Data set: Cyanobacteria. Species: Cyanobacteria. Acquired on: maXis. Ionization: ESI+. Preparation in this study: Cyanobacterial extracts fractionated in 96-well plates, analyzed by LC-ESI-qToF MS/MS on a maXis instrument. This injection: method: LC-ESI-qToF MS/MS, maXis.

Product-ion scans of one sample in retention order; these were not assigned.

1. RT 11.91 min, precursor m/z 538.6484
120.110,92 / 159.193,132 / 184.970,86 / 201.040,138 / 259.192,90
269.088,86 / 318.935,96 / 330.994,105 / 333.360,96 / 444.349,90
453.980,98 / 454.010,151 / 457.030,103 / 468.480,98 / 520.823,168
521.829,121 / 535.701,117 / 536.851,999

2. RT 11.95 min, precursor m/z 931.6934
227.049,365 / 503.467,331 / 504.476,275 / 521.483,390 / 565.503,462
565.537,834 / 566.541,730 / 567.549,749 / 593.543,749 / 594.547,397
607.527,568 / 608.533,250 / 653.588,999 / 654.589,343 / 844.956,456
845.965,262 / 885.957,250 / 887.956,312

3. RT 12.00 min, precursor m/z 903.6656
227.002,455 / 503.355,190 / 537.349,486 / 538.378,308 / 555.358,499
567.018,178 / 581.345,635 / 581.405,191 / 587.393,230 / 591.393,206
592.401,215 / 613.380,266 / 625.414,209 / 631.396,999 / 632.389,170
635.025,245 / 703.016,162 / 901.786,505

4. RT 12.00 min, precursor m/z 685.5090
134.147,310 / 208.146,254 / 216.970,282 / 227.006,260 / 228.001,446
265.323,299 / 283.344,260 / 298.982,260 / 318.375,254 / 331.249,305
374.381,288 / 473.557,254 / 550.963,260 / 568.968,254 / 618.709,260
650.550,254 / 683.588,999 / 683.859,265

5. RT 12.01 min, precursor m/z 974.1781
227.002,431 / 295.002,169 / 363.009,277 / 431.011,192 / 494.678,999
495.683,449 / 496.681,97 / 537.347,129 / 592.945,94 / 593.345,130
631.400,228 / 632.396,180 / 703.019,201 / 706.794,106 / 872.712,192
907.056,106 / 909.754,341 / 931.754,132

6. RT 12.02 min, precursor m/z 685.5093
226.947,793 / 233.180,480 / 243.173,500 / 264.299,558 / 279.149,587
294.922,539 / 300.284,872 / 305.171,617 / 354.046,539 / 362.926,558
388.854,490 / 483.304,509 / 561.978,548 / 643.892,519 / 666.391,519
666.638,597 / 682.695,480 / 683.429,999

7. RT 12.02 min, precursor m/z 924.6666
537.226,949 / 538.226,697 / 539.241,203 / 551.254,177 / 553.275,267
554.269,222 / 581.217,205 / 585.250,222 / 613.241,577 / 614.239,224
615.247,259 / 641.277,199 / 645.267,999 / 646.269,339 / 647.281,181
920.591,349 / 921.593,242 / 922.021,288

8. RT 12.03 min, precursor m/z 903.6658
226.949,249 / 503.244,160 / 511.246,165 / 531.245,169 / 537.224,495
538.254,298 / 555.237,443 / 563.264,299 / 581.218,845 / 587.262,395
591.259,353 / 592.262,180 / 613.242,343 / 623.290,203 / 624.284,202
625.281,173 / 631.251,999 / 901.581,312

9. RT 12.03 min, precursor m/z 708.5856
226.948,149 / 362.918,89 / 439.199,238 / 440.201,101 / 495.266,999
496.273,208 / 497.272,121 / 507.374,87 / 551.329,312 / 552.326,269
607.388,185 / 608.404,94 / 640.453,99 / 663.454,413 / 664.465,307
705.465,212 / 705.506,102 / 706.630,106

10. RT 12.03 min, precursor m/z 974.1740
158.963,147 / 158.980,140 / 226.950,513 / 294.937,143 / 313.136,153
313.212,168 / 362.924,199 / 430.913,134 / 494.567,999 / 495.567,213
537.221,171 / 555.237,162 / 631.249,526 / 632.258,166 / 702.858,186
871.503,178 / 909.551,223 / 910.559,265

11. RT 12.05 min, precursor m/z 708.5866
104.096,72 / 383.141,90 / 430.928,71 / 439.207,272 / 440.209,109
494.562,168 / 495.264,999 / 495.569,107 / 496.266,531 / 551.329,736
552.332,260 / 607.398,131 / 608.392,84 / 663.451,844 / 664.452,250
665.458,168 / 705.474,104 / 706.630,103

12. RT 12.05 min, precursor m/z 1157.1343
200.953,46 / 216.950,40 / 226.991,30 / 362.927,33 / 431.076,29
494.565,999 / 495.567,464 / 496.570,122 / 497.580,70 / 521.297,30
594.200,28 / 685.440,37 / 706.147,28 / 755.495,31 / 909.552,32
1151.813,41 / 1152.810,100 / 1153.812,51

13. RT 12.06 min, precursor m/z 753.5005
158.962,97 / 189.008,97 / 226.950,267 / 242.928,99 / 362.921,90
537.234,90 / 537.607,107 / 616.568,86 / 670.094,93 / 685.432,999
686.439,282 / 687.440,90 / 695.339,88 / 709.387,120 / 710.394,187
711.373,442 / 712.371,204 / 750.711,149

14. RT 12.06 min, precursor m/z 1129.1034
158.967,40 / 226.948,126 / 281.143,41 / 339.189,49 / 430.909,59
437.063,39 / 466.533,999 / 467.538,345 / 469.530,36 / 498.900,55
616.185,39 / 631.276,38 / 645.276,36 / 707.618,36 / 851.630,37
863.518,37 / 871.478,39 / 1084.396,42

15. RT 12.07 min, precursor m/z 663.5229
158.959,200 / 226.948,337 / 311.285,149 / 362.924,280 / 383.141,409
384.137,221 / 439.202,999 / 440.213,241 / 441.212,179 / 495.263,927
496.270,507 / 525.344,182 / 551.324,519 / 552.334,203 / 607.387,933
608.383,432 / 609.396,182 / 661.445,337

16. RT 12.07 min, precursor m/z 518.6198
108.957,327 / 168.040,369 / 193.116,327 / 266.281,999 / 267.283,504
268.293,369 / 270.315,714 / 313.180,361 / 338.797,470 / 348.365,319
362.926,353 / 379.919,411 / 409.902,327 / 436.210,336 / 480.502,344
515.355,563 / 516.358,478 / 516.470,428

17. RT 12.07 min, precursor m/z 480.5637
112.838,318 / 130.122,488 / 228.229,999 / 229.235,674 / 249.196,364
254.244,379 / 254.286,333 / 256.260,658 / 260.139,294 / 284.289,403
284.322,325 / 335.669,325 / 344.214,325 / 368.364,318 / 411.019,294
412.845,356 / 464.395,294 / 474.307,325

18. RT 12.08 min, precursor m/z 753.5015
94.064,155 / 95.067,82 / 200.951,79 / 404.829,80 / 495.259,87
685.434,999 / 685.595,82 / 686.437,434 / 687.446,212 / 691.642,84
709.377,117 / 710.383,164 / 711.382,269 / 712.372,105 / 749.531,87
751.436,84 / 751.501,149 / 753.492,75

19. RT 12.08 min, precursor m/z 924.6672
226.952,163 / 259.077,171 / 261.129,324 / 263.123,352 / 264.126,179
537.225,999 / 538.226,468 / 554.284,133 / 563.790,131 / 582.211,131
613.238,414 / 614.243,229 / 645.262,585 / 646.266,310 / 920.603,320
921.598,193 / 922.007,436 / 923.002,165

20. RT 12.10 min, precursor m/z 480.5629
95.084,157 / 157.178,166 / 175.110,166 / 210.108,166 / 225.115,166
228.232,723 / 240.150,153 / 256.262,999 / 257.268,191 / 273.811,166
281.901,170 / 284.289,162 / 340.374,153 / 348.912,149 / 382.215,153
448.250,149 / 459.459,183 / 459.750,149

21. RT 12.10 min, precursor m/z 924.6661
226.951,88 / 257.099,88 / 261.130,100 / 263.124,408 / 264.129,130
537.225,999 / 538.231,390 / 553.266,91 / 581.210,124 / 613.240,341
614.243,279 / 645.266,541 / 646.265,344 / 647.281,98 / 920.584,147
921.601,120 / 922.013,184 / 923.015,149

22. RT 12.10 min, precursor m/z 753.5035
94.064,90 / 190.057,71 / 194.997,76 / 219.062,84 / 227.222,72
467.544,88 / 683.768,76 / 685.335,91 / 685.437,999 / 686.432,630
687.436,90 / 709.377,393 / 710.384,158 / 711.374,263 / 712.391,107
717.909,74 / 728.479,71 / 751.571,76

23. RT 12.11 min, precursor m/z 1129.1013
226.951,94 / 242.934,38 / 404.922,43 / 430.920,37 / 435.168,40
437.188,39 / 463.401,40 / 466.531,999 / 467.347,37 / 467.535,415
468.538,133 / 469.336,37 / 685.476,37 / 872.512,66 / 910.557,83
932.559,40 / 939.548,57 / 941.446,40

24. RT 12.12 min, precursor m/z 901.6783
226.951,495 / 520.242,203 / 531.238,228 / 537.244,305 / 538.258,336
539.250,288 / 559.233,315 / 563.268,357 / 564.273,284 / 565.241,234
575.267,182 / 591.257,999 / 592.264,373 / 608.249,182 / 623.287,437
624.290,408 / 625.270,460 / 626.263,201

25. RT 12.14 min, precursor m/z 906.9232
511.248,88 / 514.227,45 / 537.227,752 / 538.229,247 / 555.238,538
556.240,157 / 569.250,53 / 572.236,66 / 581.217,368 / 582.219,130
587.263,301 / 588.267,95 / 599.227,46 / 613.242,367 / 614.246,116
631.254,999 / 632.257,362 / 633.257,54

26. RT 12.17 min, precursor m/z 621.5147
177.128,417 / 197.974,382 / 214.114,426 / 265.952,382 / 283.951,426
288.202,356 / 311.298,999 / 351.199,313 / 352.808,435 / 352.898,660
367.223,678 / 486.991,435 / 492.205,348 / 522.585,391 / 607.651,408
618.435,365 / 618.526,591 / 619.431,435

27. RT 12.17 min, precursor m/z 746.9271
132.990,296 / 147.111,355 / 195.006,348 / 199.129,326 / 211.125,303
301.224,437 / 313.269,377 / 410.298,318 / 461.357,303 / 466.532,474
496.576,377 / 686.431,303 / 693.373,318 / 709.377,999 / 743.462,296
743.539,385 / 743.723,362 / 744.830,925

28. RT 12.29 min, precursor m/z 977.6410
158.962,116 / 226.951,248 / 430.910,116 / 593.213,409 / 594.217,164
613.244,110 / 614.237,114 / 631.252,493 / 632.262,313 / 634.865,123
871.516,312 / 873.536,155 / 909.548,525 / 910.551,489 / 911.550,313
931.531,999 / 932.533,531 / 933.534,193

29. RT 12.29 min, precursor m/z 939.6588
226.949,180 / 362.922,160 / 430.921,149 / 514.232,230 / 538.231,196
557.250,150 / 567.235,157 / 573.245,166 / 574.248,294 / 585.234,212
613.234,225 / 614.232,121 / 629.237,999 / 630.236,351 / 631.251,202
661.263,491 / 887.548,124 / 931.534,201

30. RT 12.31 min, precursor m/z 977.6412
226.948,435 / 537.221,248 / 555.233,169 / 587.262,227 / 593.213,521
594.213,158 / 613.239,184 / 631.252,628 / 632.254,385 / 635.231,212
871.504,214 / 872.507,168 / 909.545,927 / 910.551,426 / 911.557,181
931.530,999 / 932.534,500 / 933.541,169

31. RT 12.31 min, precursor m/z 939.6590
226.950,250 / 514.230,353 / 537.225,123 / 555.240,161 / 557.242,176
567.234,217 / 570.226,179 / 573.242,131 / 574.249,347 / 585.239,180
613.236,134 / 617.266,140 / 618.268,184 / 629.235,999 / 630.242,331
631.245,274 / 661.252,280 / 909.541,189

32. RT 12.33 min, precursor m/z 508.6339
226.952,711 / 234.128,432 / 253.163,405 / 256.294,693 / 270.318,441
285.339,387 / 293.076,378 / 304.892,477 / 324.812,423 / 329.235,549
363.005,423 / 377.974,423 / 390.716,396 / 439.142,675 / 448.359,432
450.498,423 / 487.266,423 / 506.558,999

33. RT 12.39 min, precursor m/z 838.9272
158.958,158 / 184.891,108 / 191.908,102 / 226.951,999 / 294.934,175
362.922,206 / 373.196,104 / 430.911,312 / 498.900,210 / 537.218,150
566.888,316 / 581.409,106 / 582.278,108 / 634.879,186 / 636.887,132
702.864,492 / 835.564,128 / 836.592,97

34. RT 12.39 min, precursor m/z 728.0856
91.055,86 / 209.048,96 / 304.965,86 / 401.306,94 / 455.505,92
469.931,107 / 495.578,102 / 548.324,96 / 551.025,86 / 591.477,90
659.529,90 / 680.540,90 / 685.432,999 / 686.437,588 / 687.445,195
694.960,94 / 698.490,98 / 719.195,125

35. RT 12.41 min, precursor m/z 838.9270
158.960,201 / 226.950,999 / 227.952,133 / 228.953,71 / 247.239,69
362.924,222 / 430.911,254 / 466.536,74 / 498.906,77 / 566.885,260
567.879,75 / 569.299,71 / 613.237,67 / 631.269,127 / 634.877,92
702.864,385 / 706.636,72 / 709.568,72

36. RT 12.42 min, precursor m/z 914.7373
503.244,234 / 521.255,148 / 537.225,210 / 538.227,171 / 551.264,437
552.269,410 / 553.273,190 / 565.243,420 / 579.259,958 / 580.263,488
607.255,529 / 632.257,200 / 639.281,999 / 640.283,333 / 885.550,230
886.559,146 / 910.553,277 / 911.555,266

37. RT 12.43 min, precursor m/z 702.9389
65.889,84 / 156.984,73 / 158.964,362 / 159.975,79 / 226.950,999
227.951,87 / 284.910,73 / 294.934,131 / 362.926,542 / 430.913,669
431.915,82 / 466.533,150 / 494.562,111 / 498.899,345 / 566.888,164
698.994,104 / 699.483,93 / 701.401,114

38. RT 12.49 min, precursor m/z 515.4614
129.991,290 / 226.952,432 / 237.108,999 / 238.113,462 / 238.896,271
242.925,752 / 243.930,271 / 266.281,450 / 280.293,271 / 355.785,327
482.796,290 / 488.862,302 / 498.719,302 / 506.379,345 / 512.026,333
512.532,357 / 512.582,271 / 513.010,351

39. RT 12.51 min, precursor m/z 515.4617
158.980,442 / 175.052,426 / 184.911,377 / 219.118,434 / 226.972,999
228.981,344 / 231.157,393 / 237.132,491 / 242.946,450 / 243.969,540
381.837,344 / 443.767,467 / 451.130,385 / 481.279,500 / 511.534,369
513.394,401 / 513.436,360 / 515.457,557
